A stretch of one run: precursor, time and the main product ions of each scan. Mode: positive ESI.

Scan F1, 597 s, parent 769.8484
<mass_to_charge>125.135 186.123 215.143 235.167 297.702 365.253 389.249 454.970 495.317 496.339 545.359 727.985 737.502 760.908 767.208 767.531 767.596 767.777 767.865 768.036 768.274 769.855</mass_to_charge>
<intensity>11 14 18 13 13 12 15 12 17 12 12 11 13 12 13 35 12 36 20 74 13 100</intensity>

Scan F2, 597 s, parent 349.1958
<mass_to_charge>99.047 114.061 179.067 182.918 233.117 263.117 280.122 323.949 331.225 333.198 347.051 347.183 347.268</mass_to_charge>
<intensity>43 33 63 57 41 43 35 41 48 44 35 100 33</intensity>

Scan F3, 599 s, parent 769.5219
<mass_to_charge>141.053 197.156 212.151 233.177 267.125 282.103 301.191 341.230 389.251 417.251 429.932 632.429 655.939 706.846 715.140 739.244 766.036 766.598 767.522 767.574 767.779 769.524</mass_to_charge>
<intensity>21 25 19 27 18 19 22 25 24 19 19 19 20 20 18 19 19 20 70 29 100 92</intensity>

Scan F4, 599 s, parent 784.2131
<mass_to_charge>124.088 159.123 273.194 338.179 379.233 415.929 465.311 497.340 593.034 603.404 632.427 699.469 706.693 754.849 780.189 780.552 780.780 781.536 781.580 782.037 782.298 782.535</mass_to_charge>
<intensity>15 15 18 17 16 18 16 17 16 22 16 22 16 19 17 16 18 19 20 100 51 88</intensity>

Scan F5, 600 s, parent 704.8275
<mass_to_charge>99.080 117.095 186.125 191.071 239.136 244.172 274.189 281.189 305.877 390.293 398.279 409.803 438.792 467.310 663.110 664.186 691.610 701.155 701.455 701.962 702.489 702.741</mass_to_charge>
<intensity>45 51 44 39 50 99 40 38 100 36 36 40 41 89 59 77 45 39 51 45 43 41</intensity>

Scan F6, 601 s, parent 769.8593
<mass_to_charge>81.029 123.036 254.168 410.283 489.333 505.115 663.442 706.478 735.483 756.028 762.193 766.195 766.489 767.546 767.597 767.779 767.871 767.923 768.041 768.216 768.284 769.860</mass_to_charge>
<intensity>10 8 12 9 11 10 9 8 10 8 12 8 11 25 16 44 9 10 18 17 56 100</intensity>

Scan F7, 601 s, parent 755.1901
<mass_to_charge>96.044 115.083 117.088 137.110 174.094 215.161 239.915 303.205 371.742 429.261 433.251 451.818 477.284 496.823 531.098 612.908 654.417 753.199 753.268 753.384 753.568 755.181</mass_to_charge>
<intensity>12 15 17 14 13 23 15 12 14 14 12 17 13 13 15 12 13 17 26 20 25 100</intensity>

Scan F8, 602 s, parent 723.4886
<mass_to_charge>383.142 439.201 495.265 551.334 552.335 607.384 663.453 664.455 685.437 686.439 687.438 720.824 721.157 721.494 721.826</mass_to_charge>
<intensity>4 10 11 6 4 5 17 5 100 25 6 20 15 20 9</intensity>

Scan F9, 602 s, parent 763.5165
<mass_to_charge>99.080 101.070 103.126 117.091 233.177 238.821 267.174 325.210 349.195 358.250 369.267 397.296 409.262 435.311 545.692 623.086 652.756 667.455 706.161 706.489 761.509 763.519</mass_to_charge>
<intensity>9 100 8 15 7 6 6 6 6 7 7 7 9 8 7 7 7 8 17 9 8 10</intensity>

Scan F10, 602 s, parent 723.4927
<mass_to_charge>327.078 383.146 439.205 495.271 551.329 607.392 663.449 664.460 685.436 686.438 687.449 720.819 721.157 721.490 721.822</mass_to_charge>
<intensity>4 4 6 7 9 8 17 11 100 29 5 14 17 16 10</intensity>

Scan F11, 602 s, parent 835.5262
<mass_to_charge>173.079 174.077 176.119 406.188 435.309 482.827 547.329 686.447 687.431 764.239 800.547 802.870 827.109 831.623 832.881 833.229 833.318 833.570 833.910</mass_to_charge>
<intensity>100 11 5 5 5 4 4 6 7 5 4 5 7 5 12 21 4 10 20</intensity>

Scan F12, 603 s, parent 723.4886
<mass_to_charge>495.263 551.329 607.393 663.455 664.460 685.436 686.440 720.824 721.155 721.493 721.824</mass_to_charge>
<intensity>9 5 6 25 11 100 36 15 17 13 8</intensity>

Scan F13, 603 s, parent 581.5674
<mass_to_charge>115.964 173.080 205.999 282.281 283.280 284.285 311.152 325.318 325.351 326.314 338.873 343.332 344.334 395.184 411.203 516.979 519.326 560.980 563.551 564.566 579.537 581.563</mass_to_charge>
<intensity>7 6 6 100 19 9 7 31 6 30 7 11 17 9 6 6 7 9 38 15 16 66</intensity>

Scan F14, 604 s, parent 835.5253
<mass_to_charge>173.078 174.082 215.142 239.094 427.236 438.287 441.991 474.277 571.935 611.409 784.135 785.856 796.279 811.553 831.563 832.578 832.901 833.238 833.569 833.896</mass_to_charge>
<intensity>100 18 7 5 6 5 4 4 5 4 5 4 5 4 6 6 13 29 16 22</intensity>

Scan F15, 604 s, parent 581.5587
<mass_to_charge>88.064 102.076 179.103 265.147 267.131 282.280 283.285 297.088 316.279 325.325 326.300 326.327 327.314 331.970 341.262 341.364 343.299 343.332 563.548 578.549 579.346 581.558</mass_to_charge>
<intensity>8 13 8 8 10 100 14 8 10 15 26 16 13 7 9 12 18 24 19 10 9 75</intensity>

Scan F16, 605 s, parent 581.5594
<mass_to_charge>88.076 267.155 279.184 281.135 282.279 283.270 325.321 326.313 327.148 343.338 351.099 458.038 460.300 489.820 491.312 562.869 563.552 564.546 578.457 579.355 579.443 581.555</mass_to_charge>
<intensity>8 10 8 10 73 28 33 12 10 47 8 9 9 11 9 8 12 8 8 10 8 100</intensity>

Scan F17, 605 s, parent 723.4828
<mass_to_charge>439.207 495.266 551.330 607.387 663.454 664.452 685.435 686.437 687.438 720.823 721.161 721.496 721.824</mass_to_charge>
<intensity>9 10 7 6 12 12 100 41 6 10 24 13 7</intensity>

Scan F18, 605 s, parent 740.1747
<mass_to_charge>79.066 108.082 219.068 311.286 311.312 365.189 401.917 409.262 438.830 486.799 577.484 591.411 621.426 685.418 686.441 699.926 736.189 737.504 737.601 737.985 738.492 740.173</mass_to_charge>
<intensity>17 15 15 13 17 16 20 13 19 13 15 13 16 23 13 13 20 16 13 14 14 100</intensity>

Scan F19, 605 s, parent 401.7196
<mass_to_charge>139.033 173.062 191.135 220.103 223.096 226.008 252.935 344.663 345.168 352.678 353.181 353.678 354.186 367.999 396.931 399.225 399.308 399.365</mass_to_charge>
<intensity>9 5 9 4 4 4 5 6 5 12 15 12 6 8 5 5 100 5</intensity>

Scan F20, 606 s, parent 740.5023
<mass_to_charge>115.079 160.141 186.127 195.153 234.069 313.201 341.234 349.701 416.269 467.301 497.050 551.393 603.535 685.429 686.430 711.471 721.173 737.501 737.576 738.509 738.618 740.510</mass_to_charge>
<intensity>10 9 11 14 9 8 10 10 9 16 10 11 10 14 16 11 11 20 10 10 12 100</intensity>

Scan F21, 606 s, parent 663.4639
<mass_to_charge>124.093 251.045 290.088 327.080 328.085 329.168 383.137 384.148 439.201 495.265 496.272 551.328 552.335 575.199 583.295 603.541 607.392 608.376 608.437 652.701 661.528 663.455</mass_to_charge>
<intensity>5 12 6 33 8 8 32 11 55 100 31 39 29 5 6 9 38 11 6 6 6 70</intensity>

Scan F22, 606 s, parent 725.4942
<mass_to_charge>551.329 607.395 663.453 664.447 685.435 686.440 687.442</mass_to_charge>
<intensity>4 4 12 5 100 44 6</intensity>

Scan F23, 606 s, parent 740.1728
<mass_to_charge>99.075 137.110 175.134 283.192 323.220 341.249 365.253 385.186 454.285 487.331 505.320 576.402 685.439 708.054 712.174 735.788 736.473 737.446 737.525 737.591 738.515 740.169</mass_to_charge>
<intensity>9 6 8 6 6 6 12 11 6 6 6 8 13 7 6 6 6 6 8 6 24 100</intensity>

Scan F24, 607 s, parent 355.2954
<mass_to_charge>96.086 167.007 176.046 242.096 252.881 264.162 267.131 284.298 333.009 341.184 353.186 353.260 353.294 353.350</mass_to_charge>
<intensity>32 45 68 41 34 45 43 38 36 41 51 51 40 100</intensity>

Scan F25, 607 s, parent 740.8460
<mass_to_charge>175.132 185.114 186.125 191.139 254.182 267.839 290.186 301.199 302.978 320.870 545.375 669.966 707.969 723.369 736.976 737.493 738.042 738.509 738.858 739.191 739.335 740.840</mass_to_charge>
<intensity>9 8 11 7 8 11 8 15 8 8 9 9 8 9 9 8 9 13 17 14 9 100</intensity>

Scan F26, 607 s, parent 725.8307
<mass_to_charge>439.204 495.262 496.278 551.326 607.390 663.459 664.462 685.435 686.440 687.437 725.829</mass_to_charge>
<intensity>6 9 5 4 5 11 6 100 45 10 6</intensity>

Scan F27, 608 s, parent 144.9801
<mass_to_charge>121.966 123.967 131.962 144.981</mass_to_charge>
<intensity>100 7 18 19</intensity>

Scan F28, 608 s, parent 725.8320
<mass_to_charge>439.210 495.254 551.326 663.447 664.456 685.436 686.443 687.445 723.527 725.832</mass_to_charge>
<intensity>5 6 7 8 5 100 47 5 4 18</intensity>

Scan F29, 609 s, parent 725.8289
<mass_to_charge>307.113 325.224 409.284 439.202 447.294 495.270 551.337 663.439 664.458 685.367 685.434 686.445 686.704 687.433 722.165 722.476 723.498 723.715</mass_to_charge>
<intensity>5 5 6 5 4 7 6 7 5 4 100 47 4 12 5 5 9 6</intensity>

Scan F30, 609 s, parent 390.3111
<mass_to_charge>146.996 162.978 163.109 170.004 190.124 194.990 198.994 220.961 221.077 222.973 233.071 253.170 316.181 323.983 333.260 351.118 367.000 375.168 388.223 390.308</mass_to_charge>
<intensity>4 5 6 4 7 4 8 4 6 6 6 4 5 5 4 5 4 4 4 100</intensity>

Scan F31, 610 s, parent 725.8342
<mass_to_charge>87.048 193.133 196.141 251.058 319.085 335.990 351.040 409.272 421.245 447.293 495.276 501.311 552.339 607.384 663.459 664.451 685.304 685.436 686.441 687.435 723.480 725.832</mass_to_charge>
<intensity>6 5 6 6 6 5 8 8 5 8 5 7 5 6 15 8 5 100 50 15 5 45</intensity>

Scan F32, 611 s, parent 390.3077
<mass_to_charge>85.066 111.118 144.964 167.995 175.020 189.974 207.100 254.052 274.134 283.265 289.133 307.062 321.170 323.102 333.307 338.205 352.678 388.205 390.309</mass_to_charge>
<intensity>2 4 3 4 4 3 5 4 3 2 3 3 3 3 3 3 2 5 100</intensity>

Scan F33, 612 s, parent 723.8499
<mass_to_charge>87.045 409.269 418.308 427.270 474.319 476.811 523.694 563.924 582.482 664.460 674.392 685.436 686.444 691.051 706.448 719.975 720.557 720.780 721.177 721.496 721.818 722.216</mass_to_charge>
<intensity>10 11 38 11 12 10 13 12 10 13 11 100 32 12 13 13 12 17 39 20 24 11</intensity>

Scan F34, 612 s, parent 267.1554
<mass_to_charge>109.063 154.051 160.983 195.125 198.999 244.025 247.872 249.143 249.183</mass_to_charge>
<intensity>66 63 79 100 61 45 58 58 66</intensity>

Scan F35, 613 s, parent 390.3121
<mass_to_charge>109.063 133.084 135.001 137.101 148.958 198.123 278.246 293.173 321.131 334.256 335.145 343.983 370.109 376.997 388.255 390.310</mass_to_charge>
<intensity>3 3 3 3 3 4 3 3 4 4 3 3 3 3 3 100</intensity>

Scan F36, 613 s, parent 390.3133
<mass_to_charge>116.970 136.828 138.017 145.956 167.058 231.055 233.110 281.300 333.117 390.311</mass_to_charge>
<intensity>3 3 2 2 2 3 2 2 2 100</intensity>

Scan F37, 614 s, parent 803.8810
<mass_to_charge>117.092 225.107 236.176 293.146 311.204 344.914 369.922 418.304 465.290 474.316 538.841 543.278 716.426 717.500 767.759 779.593 799.609 800.647 801.610 801.876 802.233 803.883</mass_to_charge>
<intensity>16 8 9 8 10 10 9 9 9 9 9 8 9 10 9 10 10 17 11 8 11 100</intensity>

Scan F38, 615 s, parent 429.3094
<mass_to_charge>90.978 115.968 121.063 123.045 143.020 145.047 167.069 173.074 178.049 195.122 203.053 219.211 265.103 369.159 371.214 371.911 379.050 393.187 411.011 427.167 427.205 427.297</mass_to_charge>
<intensity>30 32 26 45 23 23 19 40 26 25 31 24 24 23 19 23 23 19 24 28 23 100</intensity>

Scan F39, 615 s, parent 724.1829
<mass_to_charge>101.084 117.088 183.065 213.109 233.186 239.241 248.157 311.013 344.901 418.310 518.672 604.414 619.913 679.467 685.429 707.139 718.982 720.819 721.433 721.491 721.632 722.512</mass_to_charge>
<intensity>40 42 35 46 31 35 36 31 35 58 37 38 33 57 100 33 36 54 36 42 44 33</intensity>

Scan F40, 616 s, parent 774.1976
<mass_to_charge>265.872 269.129 271.159 325.175 326.702 359.751 408.961 473.983 487.304 504.024 545.865 551.700 641.449 703.724 725.542 768.523 770.525 770.615 771.576 771.626 772.554 774.189</mass_to_charge>
<intensity>24 23 22 24 25 28 24 24 21 24 23 23 28 23 29 24 40 78 23 47 39 100</intensity>

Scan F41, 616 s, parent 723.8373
<mass_to_charge>87.047 284.872 292.231 325.221 348.860 369.209 394.387 418.306 419.307 420.299 560.077 566.684 605.370 636.476 685.430 686.441 712.460 720.494 720.576 721.512 721.585 721.629</mass_to_charge>
<intensity>23 21 21 21 24 32 34 100 22 29 23 27 23 24 99 71 21 24 21 53 28 27</intensity>

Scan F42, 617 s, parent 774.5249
<mass_to_charge>247.829 261.133 333.205 341.087 390.923 391.321 408.250 412.952 487.665 545.369 583.612 720.502 736.743 737.505 755.207 770.624 770.882 771.582 772.541 772.605 772.857 774.529</mass_to_charge>
<intensity>15 12 16 9 9 10 13 11 11 9 9 9 10 9 14 29 11 21 10 12 13 100</intensity>

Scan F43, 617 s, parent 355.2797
<mass_to_charge>114.952 125.022 129.987 191.030 207.101 218.006 238.868 246.987 277.216 295.110 310.313 339.209 353.153 353.356 355.281</mass_to_charge>
<intensity>5 3 9 5 5 5 4 8 4 4 4 3 5 9 100</intensity>

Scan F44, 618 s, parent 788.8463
<mass_to_charge>101.074 166.135 233.174 273.153 301.214 302.706 341.320 344.749 418.337 430.772 584.065 625.412 694.455 729.042 739.243 743.757 757.877 760.502 785.040 785.340 785.596 785.786</mass_to_charge>
<intensity>56 54 53 49 67 49 56 53 88 51 56 74 61 77 81 68 68 61 60 60 100 67</intensity>

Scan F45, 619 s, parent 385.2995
<mass_to_charge>139.035 180.066 193.121 199.027 204.977 234.958 245.115 249.148 315.189 317.140 321.829 323.150 338.346 340.206 345.215 383.128 383.211 383.275 383.323</mass_to_charge>
<intensity>17 30 23 22 19 19 23 26 19 23 20 23 30 14 15 20 31 100 25</intensity>

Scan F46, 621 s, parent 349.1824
<mass_to_charge>113.058 189.050 189.195 196.052 205.083 211.151 219.118 248.904 258.040 293.137 304.136 329.123 331.076 331.182 333.207 347.151 347.192 349.185</mass_to_charge>
<intensity>5 4 5 4 5 4 4 5 3 3 4 3 5 3 7 3 12 100</intensity>

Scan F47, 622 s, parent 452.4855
<mass_to_charge>113.062 139.073 178.904 181.082 195.065 213.119 228.231 237.933 256.289 286.987 296.903 307.192 325.161 347.732 365.002 392.242 394.199 406.959 408.948 427.033 449.248 452.486</mass_to_charge>
<intensity>6 5 7 6 8 12 6 6 9 12 7 8 10 7 7 6 8 6 5 5 7 100</intensity>

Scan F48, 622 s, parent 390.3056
<mass_to_charge>113.071 123.045 177.092 183.058 205.018 211.062 226.906 312.219 331.177 388.265 390.308</mass_to_charge>
<intensity>5 5 3 3 3 4 3 3 5 4 100</intensity>

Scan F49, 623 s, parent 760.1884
<mass_to_charge>101.071 121.062 132.989 264.191 293.194 351.735 363.922 431.253 444.067 554.885 567.394 726.883 735.508 753.231 757.289 757.351 757.443 757.493 757.571 757.614 758.611 760.188</mass_to_charge>
<intensity>22 10 10 14 12 12 12 12 11 17 13 10 10 16 12 10 11 12 14 15 16 100</intensity>

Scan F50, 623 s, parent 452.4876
<mass_to_charge>124.937 127.037 133.969 151.966 163.111 167.071 195.075 229.243 260.723 282.291 362.010 383.163 387.176 391.299 392.220 411.088 412.971 414.058 433.235 450.208 450.316 452.484</mass_to_charge>
<intensity>4 5 6 6 5 5 8 4 4 6 6 5 5 4 5 6 5 5 5 6 4 100</intensity>

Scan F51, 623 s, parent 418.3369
<mass_to_charge>106.964 159.041 169.946 180.954 183.120 191.133 200.978 226.114 252.089 269.132 271.145 305.137 311.099 326.284 334.990 351.006 357.146 392.992 416.228 416.303</mass_to_charge>
<intensity>51 74 46 66 74 97 51 60 54 46 49 69 63 49 51 54 60 51 63 100</intensity>

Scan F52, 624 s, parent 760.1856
<mass_to_charge>99.081 101.067 285.100 336.723 389.262 455.201 467.309 589.478 594.880 603.738 609.747 690.143 714.988 757.267 757.516 757.608 757.771 758.152 758.213 758.309 758.626 760.190</mass_to_charge>
<intensity>16 19 19 15 13 15 22 14 13 21 13 13 14 24 14 14 22 17 41 29 29 100</intensity>

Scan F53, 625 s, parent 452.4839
<mass_to_charge>90.972 178.973 194.981 211.103 227.123 236.942 251.096 255.122 261.132 283.146 286.979 339.091 348.119 352.168 354.159 404.187 407.047 433.006 433.086 450.102 450.439 452.482</mass_to_charge>
<intensity>4 5 4 6 4 4 4 4 7 5 4 4 5 4 4 4 5 4 4 5 4 100</intensity>

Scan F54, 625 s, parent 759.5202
<mass_to_charge>170.108 214.144 254.177 283.197 325.206 380.759 411.051 467.814 474.320 494.677 525.340 613.390 686.794 708.336 711.614 725.112 726.151 756.866 757.028 757.317 757.613 759.515</mass_to_charge>
<intensity>11 14 12 13 10 10 15 12 21 16 12 10 13 10 10 14 12 12 12 11 20 100</intensity>

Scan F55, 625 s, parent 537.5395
<mass_to_charge>115.961 173.074 203.073 217.094 233.070 281.301 282.282 283.152 283.284 284.151 299.304 300.313 302.181 309.027 359.190 424.813 474.376 475.203 516.014 535.320 535.411 537.537</mass_to_charge>
<intensity>7 8 6 9 7 41 100 8 32 8 24 14 8 8 6 7 8 7 8 9 7 58</intensity>

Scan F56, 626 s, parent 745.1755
<mass_to_charge>191.006 271.114 272.192 277.101 302.213 323.713 342.241 345.717 389.252 401.226 404.767 415.918 433.347 499.021 597.434 700.796 741.998 742.181 743.006 743.270 743.520 745.180</mass_to_charge>
<intensity>10 14 12 9 9 11 11 10 14 15 12 10 11 12 14 12 10 12 27 16 22 100</intensity>

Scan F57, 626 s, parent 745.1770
<mass_to_charge>99.086 209.072 247.058 262.840 291.207 409.266 447.297 460.654 483.822 583.887 610.078 703.723 735.315 741.171 741.512 741.582 742.416 742.485 743.005 743.179 743.232 745.174</mass_to_charge>
<intensity>6 6 7 8 6 6 6 6 7 7 6 6 6 9 8 6 7 12 14 8 14 100</intensity>

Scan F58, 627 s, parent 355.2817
<mass_to_charge>119.088 175.133 225.968 242.880 295.156 313.135 353.187 353.238 353.265 353.353 353.396 355.282</mass_to_charge>
<intensity>7 5 5 4 5 6 9 3 4 10 5 100</intensity>

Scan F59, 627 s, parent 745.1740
<mass_to_charge>96.089 101.097 161.025 175.132 247.156 285.052 305.866 490.319 525.034 574.386 612.425 622.397 670.950 725.795 741.168 742.520 742.949 743.189 743.260 743.476 743.596 745.177</mass_to_charge>
<intensity>6 5 5 9 7 5 6 6 5 6 5 5 5 5 9 8 10 7 8 8 6 100</intensity>

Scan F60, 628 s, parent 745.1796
<mass_to_charge>85.027 165.047 295.156 332.018 353.887 451.124 495.822 497.335 648.687 705.487 720.000 725.992 737.494 741.382 742.000 742.499 742.599 742.998 743.245 743.525 743.620 745.177</mass_to_charge>
<intensity>6 7 6 7 5 7 6 7 6 7 6 8 5 6 8 7 6 14 12 11 7 100</intensity>

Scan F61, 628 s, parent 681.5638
<mass_to_charge>192.093 209.078 220.951 233.154 311.115 341.288 381.306 438.787 451.250 457.272 478.314 607.397 611.908 628.069 636.161 639.913 678.202 678.498 679.486 679.538 679.797 681.564</mass_to_charge>
<intensity>8 7 8 7 7 8 8 9 7 8 17 13 9 8 7 7 8 12 8 11 7 100</intensity>

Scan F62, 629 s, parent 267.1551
<mass_to_charge>80.950 88.068 123.034 129.986 131.008 146.017 154.019 198.036 207.117 209.117 221.138 224.207 242.134 249.106 249.140 262.057 265.141 267.157</mass_to_charge>
<intensity>4 3 3 5 4 3 3 3 2 4 3 4 2 4 3 4 4 100</intensity>

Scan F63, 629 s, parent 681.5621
<mass_to_charge>84.964 158.988 228.036 229.143 271.845 300.192 306.195 318.012 325.880 365.180 407.310 418.344 425.269 443.147 461.366 505.296 535.304 556.379 592.893 678.205 679.547 681.569</mass_to_charge>
<intensity>8 11 9 9 11 12 10 8 13 10 8 8 9 8 9 13 8 12 10 12 10 100</intensity>

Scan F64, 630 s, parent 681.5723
<mass_to_charge>123.043 152.972 213.015 218.108 283.053 321.033 325.157 332.188 339.142 426.879 491.278 617.026 639.254 657.415 663.024 663.608 669.397 677.940 678.429 679.403 679.455 681.566</mass_to_charge>
<intensity>8 10 8 8 8 12 7 7 8 9 13 7 11 10 8 8 8 22 10 11 9 100</intensity>

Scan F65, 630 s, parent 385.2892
<mass_to_charge>80.948 117.961 132.987 134.999 183.011 193.078 200.988 204.028 212.034 254.127 267.119 290.063 295.070 295.129 339.196 383.210 383.280 385.294</mass_to_charge>
<intensity>8 6 5 5 4 5 4 5 4 3 3 5 5 5 3 4 19 100</intensity>
